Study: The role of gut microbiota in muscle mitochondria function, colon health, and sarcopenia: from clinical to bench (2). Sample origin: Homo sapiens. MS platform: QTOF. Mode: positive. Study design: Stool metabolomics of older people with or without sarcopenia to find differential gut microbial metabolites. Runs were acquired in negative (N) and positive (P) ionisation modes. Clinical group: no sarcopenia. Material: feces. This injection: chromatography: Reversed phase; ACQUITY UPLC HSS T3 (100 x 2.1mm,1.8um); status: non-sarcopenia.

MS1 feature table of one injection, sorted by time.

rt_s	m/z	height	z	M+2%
196	81.1	4.4e2	-	-
196	91.1	4.3e2	-	-
196	239.1	3.8e2	-	-
196	71.0	3.5e2	-	-
196	274.1	2.9e2	-	-
197	245.1	1.4e3	-	-
197	282.2	7.9e2	-	-
197	282.1	6.1e2	-	-
197	332.2	3.3e2	-	-
198	187.1	8.2e2	-	-
199	302.2	5.4e2	-	-
199	273.1	3.9e2	-	-
199	177.9	3.3e2	-	-
200	516.3	1.3e3	-	-
200	521.3	1.1e3	-	-
201	259.2	1.7e3	-	-
201	254.1	7.2e2	-	-
202	110.1	1.4e3	-	-
202	342.2	1.1e3	-	-
202	279.2	9.6e2	-	-
202	250.2	5.5e2	-	-
202	140.1	4.4e2	-	-
203	347.1	1.4e3	-	-
203	146.1	1.0e3	-	-
203	321.2	9.4e2	-	-
203	497.2	1.1e3	-	-
203	194.1	6.0e2	-	-
203	459.3	4.1e2	-	-
204	276.1	7.1e2	-	-
204	280.2	4.3e2	-	-
204	164.1	3.4e2	-	-
204	281.1	4.5e2	-	-
205	300.2	3.5e2	-	-
205	71.0	3.1e2	-	-
205	373.2	2.7e2	-	-
205	355.2	3.7e2	-	-
205	280.2	3.2e2	-	-
206	115.1	4.3e2	-	-
207	338.2	9.2e2	-	-
207	306.2	5.1e2	-	-
